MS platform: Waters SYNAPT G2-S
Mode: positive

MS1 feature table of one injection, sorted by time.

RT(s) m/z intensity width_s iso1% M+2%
1110 228.102 9.6e2 188 - -
1110 787.589 9.2e2 198 - -
1110 290.176 8.5e2 66 - -
1110 693.177 8.4e2 259 62 -
1110 171.150 8.1e2 177 - -
1110 668.608 8.0e2 36 - -
1110 292.191 7.3e2 115 - -
1110 836.771 6.1e2 74 - -
1110 299.162 6.0e2 103 - -
1110 327.967 5.8e2 32 - -
1110 483.180 5.5e2 46 - -
1110 784.488 5.5e2 103 - -
1110 786.584 5.1e2 46 - -
1110 834.750 4.8e2 29 - -
1114 307.044 2.2e3 29 - -
1114 237.197 1.6e3 238 - -
1114 251.047 7.8e2 115 - -
1114 195.123 7.7e2 144 - -
1114 696.647 5.3e2 61 - -
1114 759.550 4.3e2 29 - -
1118 137.046 1.8e3 37 - -
1118 238.180 8.7e2 205 - -
1118 328.208 8.6e2 34 - -
1118 693.183 7.6e2 29 - -
1118 818.675 6.7e2 61 - -
1118 848.771 5.9e2 95 - -
1122 415.253 1.1e3 168 - -
1122 374.341 8.7e2 382 - -
1122 313.321 7.8e2 233 - -
1122 615.178 6.3e2 74 - -
1122 279.206 5.8e2 49 - -
1122 838.785 5.8e2 44 - -
1122 178.144 5.1e2 15 - -
1126 780.152 1.5e3 29 - -
1126 182.191 9.5e2 160 - -
1126 320.294 8.5e2 402 - -
1126 723.521 7.9e2 17 - -
1126 295.208 4.9e2 34 - -
1126 271.152 4.7e2 25 - -
1126 195.112 4.5e2 17 - -
1126 608.398 4.2e2 49 - -
1130 710.202 1.0e3 149 - -
1130 305.157 9.3e2 37 - -
1130 371.102 8.1e2 144 - -
1130 262.179 6.5e2 81 - -
1130 402.351 5.9e2 66 - -
1130 658.507 5.4e2 136 - -
1130 166.134 5.2e2 152 - -
1130 495.260 4.9e2 37 - -
1130 136.062 4.0e2 37 - -
1130 191.001 3.8e2 25 - -
1134 614.178 2.0e3 267 - -
1134 214.253 1.9e3 259 - -
1134 706.127 1.5e3 57 - -
1134 476.302 1.1e3 86 - -
1134 380.294 7.7e2 259 - -
1134 401.263 7.5e2 41 - -
1134 225.197 6.9e2 225 - -
1134 324.988 6.1e2 25 - -
1134 220.169 6.0e2 270 - -
1134 644.488 5.9e2 25 - -
1139 268.263 3.2e3 329 - -
1139 125.108 9.2e2 197 - -
1139 512.414 7.6e2 193 - -
1139 325.328 6.3e2 181 - -
1139 185.165 5.7e2 123 - -
1139 835.585 5.4e2 53 - -
1139 110.071 5.2e2 66 - -
1139 236.201 5.1e2 69 - -
1139 281.187 4.9e2 37 - -
1139 236.165 4.7e2 61 - -
1139 208.132 3.9e2 37 - -
1139 235.179 3.8e2 17 - -
1139 379.192 3.8e2 37 - -
1142 261.131 1.5e3 160 - -
1142 837.228 1.2e3 95 - -
1142 817.670 8.2e2 53 - -
1142 468.387 7.8e2 49 - -
1142 221.139 6.7e2 90 - -
1142 603.530 5.9e2 61 - -
1142 685.434 5.3e2 34 - -
1142 165.138 4.5e2 32 - -
1142 170.130 4.4e2 24 - -
1147 294.206 1.3e3 250 - -
1147 792.667 6.8e2 127 - -
1147 193.035 4.9e2 41 - -
1147 154.122 4.9e2 41 - -
1147 153.091 4.9e2 111 - -
1147 253.193 4.7e2 37 - -
1147 688.521 4.7e2 37 - -
1147 411.372 4.0e2 37 - -
1151 207.186 7.8e2 267 - -
1151 783.151 7.5e2 32 - -
1151 505.098 7.4e2 41 - -
1151 226.143 6.7e2 49 - -
1151 465.343 5.2e2 15 - -
1151 401.266 5.0e2 20 - -
1151 281.099 4.7e2 36 - -
1154 427.390 9.0e2 41 - -
1154 520.333 9.0e2 120 - -
